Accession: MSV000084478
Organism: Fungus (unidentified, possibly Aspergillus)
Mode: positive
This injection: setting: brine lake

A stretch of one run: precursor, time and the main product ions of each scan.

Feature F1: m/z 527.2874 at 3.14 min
- 527.2826 : 11
- 525.2353 : 8
- 429.2194 : 8
- 428.2194 : 12
- 410.2094 : 13
- 365.1871 : 8
- 311.1396 : 30
- 284.1465 : 8
- 283.1449 : 50
- 282.1531 : 23
- 281.1497 : 100
- 264.1241 : 10
- 248.1365 : 8
- 247.1337 : 36

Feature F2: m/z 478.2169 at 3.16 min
- 478.2160 : 100
- 476.2394 : 3
- 475.2115 : 2
- 456.2361 : 2
- 436.2245 : 2
- 381.1630 : 12
- 363.1534 : 4
- 350.2042 : 8
- 335.1590 : 3
- 320.2329 : 2
- 317.1509 : 2
- 297.1584 : 2
- 284.1986 : 2
- 282.0960 : 2

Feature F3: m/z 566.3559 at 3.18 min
- 566.3522 : 4
- 564.3036 : 5
- 452.2952 : 10
- 451.2917 : 32
- 425.2768 : 6
- 424.2985 : 4
- 423.2970 : 11
- 353.2261 : 16
- 352.2231 : 85
- 313.1954 : 19
- 312.1921 : 100
- 310.2128 : 6
- 256.1763 : 4
- 255.1707 : 52

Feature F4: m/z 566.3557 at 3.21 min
- 564.3331 : 9
- 564.3036 : 12
- 564.2687 : 8
- 564.2457 : 9
- 452.2935 : 14
- 451.2922 : 34
- 423.2962 : 11
- 353.2263 : 24
- 352.2235 : 84
- 326.2059 : 8
- 313.1942 : 21
- 312.1917 : 100
- 310.2139 : 8
- 255.1704 : 31

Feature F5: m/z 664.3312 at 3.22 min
- 662.3533 : 4
- 662.2854 : 9
- 661.3576 : 3
- 661.3055 : 4
- 660.3279 : 4
- 417.2215 : 4
- 416.2220 : 22
- 415.2188 : 100
- 360.1920 : 3
- 344.1815 : 9
- 318.1641 : 4
- 285.1267 : 4
- 284.1242 : 15
- 250.1184 : 4

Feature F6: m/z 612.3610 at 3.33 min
- 610.3395 : 4
- 498.2987 : 9
- 497.2971 : 14
- 469.3018 : 4
- 400.2320 : 4
- 399.2318 : 29
- 398.2286 : 100
- 380.2169 : 3
- 370.2338 : 8
- 341.1469 : 4
- 334.1546 : 4
- 286.1473 : 13
- 285.1451 : 66
- 257.1491 : 8

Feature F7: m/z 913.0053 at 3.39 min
- 911.0266 : 29
- 910.5276 : 34
- 858.4402 : 18
- 858.1562 : 17
- 857.9403 : 23
- 857.8202 : 36
- 857.4870 : 38
- 857.1513 : 34
- 854.4843 : 38
- 853.9821 : 32
- 805.4517 : 31
- 804.9506 : 61
- 804.4491 : 100
- 538.2498 : 16

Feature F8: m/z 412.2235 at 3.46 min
- 410.2038 : 4
- 409.2230 : 6
- 366.2031 : 8
- 350.1393 : 10
- 346.1423 : 7
- 321.1293 : 5
- 320.1281 : 12
- 314.1577 : 11
- 313.1548 : 100
- 308.1286 : 4
- 304.1349 : 4
- 273.1343 : 11
- 273.0732 : 5
- 267.1492 : 8

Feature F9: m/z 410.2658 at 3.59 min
- 410.2650 : 15
- 394.2606 : 3
- 393.2584 : 16
- 392.2545 : 100
- 389.2809 : 2
- 364.1544 : 3
- 346.2466 : 3
- 313.1534 : 2

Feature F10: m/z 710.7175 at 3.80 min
- 660.3941 : 17
- 648.6964 : 26
- 648.3591 : 42
- 648.0246 : 100
- 647.6907 : 83
- 641.3370 : 12
- 613.0114 : 15
- 612.6763 : 12
- 603.6808 : 15
- 603.3439 : 23
- 575.3160 : 14
- 456.2801 : 12
- 343.1963 : 12
- 325.1869 : 13

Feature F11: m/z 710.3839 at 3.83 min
- 690.0359 : 15
- 648.6937 : 18
- 648.3586 : 76
- 648.0250 : 100
- 647.6901 : 63
- 641.3356 : 15
- 613.3415 : 22
- 613.0118 : 19
- 612.6736 : 27
- 575.3167 : 15
- 563.2949 : 18
- 561.3215 : 15
- 440.2134 : 16
- 325.1864 : 16

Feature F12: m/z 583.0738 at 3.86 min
- 578.5700 : 4
- 568.0651 : 4
- 567.8159 : 8
- 567.5645 : 12
- 567.3132 : 10
- 558.0626 : 4
- 557.8115 : 6
- 557.5604 : 7
- 536.8054 : 11
- 536.5548 : 32
- 536.3043 : 63
- 536.0532 : 100
- 535.8027 : 91
- 531.5485 : 3

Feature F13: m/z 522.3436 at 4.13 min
- 522.3422 : 32
- 520.3113 : 7
- 520.2007 : 7
- 506.3398 : 5
- 505.3360 : 49
- 504.3325 : 100
- 501.2213 : 8
- 486.3217 : 17
- 421.2197 : 10
- 331.2002 : 11
- 279.1686 : 6
- 274.1399 : 5
- 265.1551 : 9
- 259.1429 : 10

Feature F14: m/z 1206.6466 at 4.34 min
- 1206.6467 : 100
- 980.5017 : 3
- 979.4980 : 13
- 978.4947 : 13
- 923.4786 : 3
- 922.4762 : 7
- 921.4736 : 19
- 776.4078 : 3
- 775.4062 : 9
- 774.4041 : 23
- 756.3951 : 3
- 675.3370 : 2
- 532.3141 : 3
- 379.2092 : 3

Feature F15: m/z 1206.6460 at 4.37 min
- 1206.6456 : 100
- 979.4968 : 10
- 978.4958 : 16
- 923.4804 : 3
- 922.4767 : 11
- 921.4744 : 24
- 775.4090 : 8
- 774.4055 : 17
- 756.3889 : 3
- 675.3309 : 3
- 647.3401 : 4
- 532.3156 : 4
- 379.2103 : 5
- 221.8450 : 4

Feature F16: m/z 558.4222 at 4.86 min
- 541.3918 : 32
- 540.3773 : 37
- 525.3359 : 48
- 524.3339 : 99
- 523.3500 : 48
- 507.3242 : 40
- 506.3233 : 99
- 505.3360 : 56
- 504.3318 : 100
- 441.2726 : 33
- 324.1564 : 45
- 313.2118 : 78
- 308.1614 : 68
- 291.2170 : 66

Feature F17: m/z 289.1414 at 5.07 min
- 274.1521 : 17
- 273.1495 : 100
- 269.3136 : 6

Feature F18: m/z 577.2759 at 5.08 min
- 313.0683 : 2
- 312.1266 : 17
- 311.1233 : 100
- 311.0710 : 5
- 294.1164 : 14
- 293.1129 : 96
- 289.1419 : 6
- 271.1309 : 4

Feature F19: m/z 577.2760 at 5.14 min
- 312.1263 : 16
- 311.1234 : 98
- 311.0699 : 4
- 294.1160 : 16
- 293.1125 : 100
- 289.1405 : 4

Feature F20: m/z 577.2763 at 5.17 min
- 312.1265 : 16
- 311.1233 : 100
- 294.1162 : 13
- 293.1125 : 90

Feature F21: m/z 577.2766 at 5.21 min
- 352.1494 : 2
- 312.1266 : 18
- 311.1234 : 100
- 295.1184 : 2
- 294.1158 : 16
- 293.1128 : 100

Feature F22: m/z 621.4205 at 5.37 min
- 621.4203 : 100

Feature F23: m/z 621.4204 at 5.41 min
- 621.4203 : 100
- 540.0055 : 1

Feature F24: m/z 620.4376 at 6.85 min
- 620.4373 : 84
- 604.4122 : 41
- 603.4097 : 100
- 559.3862 : 19
- 540.0068 : 31
- 491.2847 : 64
- 440.2256 : 21
- 439.2228 : 67
- 337.2747 : 31
- 321.2432 : 49
- 283.0189 : 45
- 278.2202 : 23
- 277.2169 : 90
- 265.0072 : 17

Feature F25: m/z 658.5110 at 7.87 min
- 658.5094 : 100
- 642.4852 : 38
- 641.4825 : 51
- 624.3977 : 13
- 623.4737 : 12
- 583.4467 : 22
- 495.3864 : 20
- 455.2835 : 24
- 399.1770 : 51
- 353.2133 : 13
- 309.1923 : 16
- 301.2734 : 88
- 265.1664 : 15
- 257.2468 : 49

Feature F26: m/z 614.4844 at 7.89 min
- 614.4850 : 100
- 598.4610 : 26
- 597.4562 : 81
- 415.2540 : 38
- 399.1767 : 28
- 367.2336 : 22
- 344.1352 : 24
- 343.2235 : 26
- 343.1321 : 67
- 309.1913 : 24
- 302.2765 : 25
- 301.2738 : 95
- 279.1782 : 18
- 257.2455 : 42

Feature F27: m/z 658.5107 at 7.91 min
- 658.5103 : 100
- 655.3765 : 20
- 641.4846 : 38
- 623.4752 : 24
- 521.4565 : 33
- 473.2959 : 16
- 460.2827 : 41
- 459.2808 : 93
- 443.2097 : 20
- 415.2511 : 16
- 399.1776 : 19
- 309.1884 : 24
- 301.2744 : 59
- 265.1640 : 26

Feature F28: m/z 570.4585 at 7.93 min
- 570.4597 : 53
- 554.4364 : 27
- 553.4327 : 62
- 430.9138 : 27
- 377.2146 : 18
- 372.2298 : 24
- 371.2275 : 100
- 368.2350 : 20
- 334.1894 : 19
- 333.1874 : 18
- 327.2012 : 24
- 301.2744 : 89
- 283.1756 : 25
- 257.2476 : 53

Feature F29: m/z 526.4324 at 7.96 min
- 524.3710 : 100
- 524.2546 : 10
- 523.2455 : 11
- 510.4088 : 10
- 509.4066 : 24
- 507.3639 : 11
- 506.3608 : 27
- 443.2066 : 16
- 377.2121 : 11
- 333.1880 : 13
- 327.2029 : 49
- 301.2733 : 30
- 283.1738 : 12
- 257.2491 : 22

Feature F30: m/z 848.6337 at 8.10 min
- 848.6335 : 100
- 832.6086 : 6
- 831.6053 : 11
- 798.4971 : 6
- 796.5225 : 6
- 796.0226 : 4
- 755.5546 : 8
- 697.5082 : 5
- 593.5530 : 5
- 345.3002 : 5
- 302.2778 : 6
- 301.2742 : 25
- 265.1646 : 5
- 257.2475 : 12

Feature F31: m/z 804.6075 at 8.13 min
- 804.6071 : 100
- 787.5795 : 12
- 754.9717 : 6
- 754.4703 : 8
- 712.5325 : 4
- 711.5250 : 10
- 671.4952 : 4
- 653.4877 : 4
- 353.2173 : 4
- 309.1912 : 7
- 302.2771 : 7
- 301.2741 : 32
- 265.1644 : 6
- 257.2484 : 13

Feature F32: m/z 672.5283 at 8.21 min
- 672.5270 : 64
- 656.5020 : 12
- 655.5014 : 28
- 622.3905 : 9
- 580.4514 : 9
- 579.4482 : 19
- 539.4137 : 9
- 411.2597 : 13
- 309.1920 : 10
- 302.2781 : 26
- 301.2743 : 100
- 265.1644 : 16
- 258.2505 : 13
- 257.2481 : 53

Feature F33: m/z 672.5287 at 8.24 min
- 672.5279 : 62
- 656.5045 : 10
- 655.5004 : 23
- 579.4476 : 14
- 521.4056 : 7
- 411.2584 : 9
- 353.2171 : 10
- 345.2998 : 8
- 309.1913 : 14
- 302.2775 : 26
- 301.2743 : 100
- 265.1643 : 22
- 258.2520 : 8
- 257.2485 : 48

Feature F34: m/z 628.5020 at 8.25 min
- 628.5020 : 27
- 612.4778 : 9
- 611.4739 : 19
- 535.4213 : 12
- 477.3797 : 5
- 367.2333 : 9
- 357.1483 : 6
- 309.1909 : 11
- 302.2781 : 16
- 301.2743 : 100
- 281.1953 : 6
- 265.1648 : 12
- 258.2506 : 9
- 257.2476 : 33

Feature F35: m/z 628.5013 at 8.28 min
- 628.4997 : 37
- 612.4760 : 9
- 611.4739 : 20
- 536.4227 : 11
- 535.4211 : 16
- 367.2328 : 10
- 357.1465 : 7
- 345.3013 : 7
- 309.1909 : 13
- 302.2779 : 26
- 301.2741 : 100
- 265.1648 : 17
- 258.2519 : 11
- 257.2474 : 41

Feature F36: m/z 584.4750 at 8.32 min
- 584.4751 : 22
- 568.4530 : 11
- 567.4482 : 18
- 492.3982 : 8
- 491.3938 : 19
- 451.3632 : 9
- 345.3009 : 12
- 323.2069 : 24
- 302.2782 : 23
- 301.2743 : 100
- 279.1795 : 6
- 265.1651 : 20
- 258.2507 : 13
- 257.2484 : 57

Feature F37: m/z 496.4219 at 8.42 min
- 494.5663 : 21
- 479.3957 : 51
- 422.3558 : 9
- 421.3527 : 25
- 403.3400 : 42
- 363.3123 : 13
- 362.9258 : 11
- 358.1502 : 33
- 357.1469 : 100
- 345.2993 : 16
- 301.2744 : 71
- 283.1731 : 10
- 258.2507 : 25
- 257.2484 : 88

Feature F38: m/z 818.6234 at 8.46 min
- 818.6230 : 100
- 802.6023 : 5
- 801.5955 : 10
- 668.5016 : 6
- 667.5009 : 11
- 627.4705 : 4
- 609.4563 : 4
- 521.4059 : 4
- 353.2186 : 6
- 309.1904 : 7
- 302.2785 : 9
- 301.2744 : 46
- 265.1651 : 7
- 257.2480 : 15

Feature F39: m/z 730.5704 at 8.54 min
- 730.5696 : 82
- 713.5418 : 18
- 580.4514 : 9
- 579.4474 : 24
- 521.4056 : 9
- 411.2600 : 7
- 389.3261 : 8
- 345.2999 : 8
- 309.1914 : 13
- 302.2780 : 15
- 301.2741 : 100
- 265.1651 : 16
- 258.2514 : 9
- 257.2474 : 34

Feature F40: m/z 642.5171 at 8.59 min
- 642.5158 : 24
- 625.4892 : 15
- 492.3989 : 7
- 491.3949 : 21
- 451.3635 : 7
- 433.3521 : 8
- 363.3100 : 6
- 345.3001 : 11
- 323.2067 : 14
- 302.2776 : 26
- 301.2741 : 100
- 265.1649 : 17
- 258.2512 : 15
- 257.2479 : 53

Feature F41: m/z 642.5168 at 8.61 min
- 642.5158 : 23
- 626.4921 : 7
- 625.4896 : 12
- 492.3982 : 7
- 491.3948 : 20
- 451.3629 : 6
- 433.3526 : 7
- 345.3006 : 11
- 323.2069 : 15
- 302.2779 : 17
- 301.2744 : 100
- 265.1644 : 16
- 258.2515 : 16
- 257.2480 : 55

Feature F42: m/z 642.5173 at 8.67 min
- 642.5163 : 25
- 626.4912 : 7
- 625.4897 : 15
- 492.3989 : 8
- 491.3957 : 23
- 451.3621 : 10
- 433.3525 : 7
- 345.3003 : 10
- 323.2069 : 20
- 302.2778 : 18
- 301.2743 : 100
- 265.1647 : 23
- 258.2516 : 13
- 257.2481 : 62

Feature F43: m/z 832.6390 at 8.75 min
- 832.6381 : 100
- 815.6107 : 6
- 624.4765 : 5
- 623.4740 : 17
- 583.4415 : 5
- 565.4319 : 5
- 455.2843 : 4
- 345.3001 : 4
- 309.1908 : 8
- 302.2775 : 8
- 301.2742 : 43
- 265.1652 : 9
- 258.2509 : 4
- 257.2480 : 16

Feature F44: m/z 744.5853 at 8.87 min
- 744.5850 : 59
- 728.5624 : 6
- 727.5583 : 7
- 536.4251 : 8
- 535.4205 : 23
- 495.3887 : 6
- 477.3789 : 8
- 367.2340 : 8
- 309.1917 : 10
- 302.2772 : 23
- 301.2740 : 100
- 265.1649 : 12
- 258.2509 : 8
- 257.2479 : 34

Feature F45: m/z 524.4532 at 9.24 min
- 522.5990 : 14
- 508.4290 : 4
- 507.4283 : 4
- 449.3848 : 4
- 385.1757 : 6
- 378.2160 : 3
- 377.2156 : 5
- 373.3315 : 4
- 371.1617 : 4
- 333.1891 : 5
- 316.2928 : 18
- 315.2900 : 100
- 258.2522 : 11
- 257.2479 : 37

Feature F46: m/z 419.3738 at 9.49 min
- 417.3449 : 41
- 417.2870 : 36
- 416.3061 : 87
- 350.2843 : 67
- 341.2664 : 92
- 336.2672 : 100
- 325.2694 : 77
- 324.0516 : 40
- 309.1253 : 65
- 283.9699 : 36

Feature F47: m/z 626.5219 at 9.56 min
- 626.5217 : 10
- 622.0299 : 4
- 610.4974 : 4
- 609.4945 : 7
- 475.3999 : 13
- 435.3678 : 4
- 417.3579 : 6
- 359.3170 : 5
- 330.3087 : 25
- 329.3054 : 100
- 301.2745 : 13
- 286.2818 : 11
- 285.2791 : 53
- 279.1803 : 11

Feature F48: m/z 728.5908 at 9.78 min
- 728.5890 : 29
- 712.5648 : 4
- 711.5628 : 9
- 520.4283 : 7
- 519.4266 : 17
- 479.3936 : 7
- 461.3834 : 4
- 373.3315 : 7
- 330.3093 : 13
- 329.3056 : 56
- 323.2067 : 10
- 286.2830 : 19
- 285.2794 : 100
- 265.1651 : 14

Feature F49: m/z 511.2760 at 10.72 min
- 511.2752 : 8
- 508.5831 : 4
- 507.3300 : 5
- 500.2544 : 6
- 499.2585 : 5
- 498.2552 : 12
- 490.2581 : 9
- 489.2625 : 8
- 488.2596 : 24
- 473.2504 : 7
- 472.2477 : 35
- 471.2525 : 27
- 470.2494 : 100
- 406.3110 : 5

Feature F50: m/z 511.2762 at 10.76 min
- 511.2753 : 9
- 509.4545 : 4
- 508.5821 : 7
- 507.3304 : 7
- 500.2537 : 5
- 498.2543 : 14
- 490.2581 : 10
- 489.2625 : 7
- 488.2592 : 26
- 473.2506 : 8
- 472.2478 : 38
- 471.2519 : 28
- 470.2489 : 100
- 406.3112 : 5

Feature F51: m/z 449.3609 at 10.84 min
- 449.3608 : 100
- 447.3445 : 5
- 447.2927 : 18
- 446.3772 : 3
- 446.3123 : 2
- 445.3459 : 1
- 445.3132 : 4
- 408.3708 : 1
- 396.3658 : 1
- 337.2341 : 4
- 327.0139 : 1
- 311.1265 : 1

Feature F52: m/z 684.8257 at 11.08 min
- 679.4601 : 87
- 621.4184 : 50
- 563.3765 : 73
- 496.8329 : 54
- 496.3301 : 53
- 467.3086 : 100
- 447.2925 : 93
- 438.2874 : 89
- 429.2833 : 57
- 409.2682 : 68
- 380.2468 : 61
- 371.2408 : 67
- 273.1870 : 59
- 272.1971 : 77

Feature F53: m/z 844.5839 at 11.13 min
- 844.5845 : 100
- 795.5447 : 2
- 738.5060 : 1
- 737.5035 : 2
- 680.4630 : 1
- 679.4619 : 3
- 621.4197 : 4
- 563.3766 : 3
- 505.3363 : 4
- 448.2959 : 2
- 447.2939 : 4
- 389.2508 : 3
- 331.2102 : 1
- 273.1871 : 1

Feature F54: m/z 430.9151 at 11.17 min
- 429.3191 : 100
- 429.2900 : 3
- 428.3403 : 7
- 428.3018 : 3
- 427.3394 : 8
- 427.3014 : 4
- 365.1077 : 5
- 312.3002 : 5
- 311.2952 : 16
- 309.2787 : 7
- 294.9411 : 7
- 264.1787 : 2
- 251.9474 : 5

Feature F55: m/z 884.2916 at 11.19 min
- 854.5915 : 29
- 853.5885 : 69
- 796.5508 : 26
- 795.5455 : 87
- 738.5083 : 36
- 737.5041 : 100
- 680.4651 : 37
- 679.4612 : 81
- 622.4235 : 27
- 621.4196 : 76
- 563.3773 : 57
- 505.3355 : 53
- 447.2929 : 72
- 389.2515 : 40

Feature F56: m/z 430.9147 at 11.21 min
- 429.3185 : 100
- 429.2834 : 4
- 429.2577 : 4
- 428.3732 : 5
- 428.3365 : 6
- 427.3375 : 11
- 427.3035 : 5
- 365.1064 : 4
- 312.2983 : 4
- 311.2944 : 22
- 309.2793 : 12
- 294.9389 : 8
- 284.9069 : 4
- 282.2764 : 4

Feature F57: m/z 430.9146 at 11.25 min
- 429.3193 : 96
- 428.3790 : 9
- 428.3385 : 11
- 428.3004 : 8
- 428.2605 : 5
- 427.3386 : 15
- 427.2890 : 5
- 339.3195 : 6
- 312.2977 : 20
- 311.2943 : 100
- 309.2791 : 32
- 294.9384 : 25
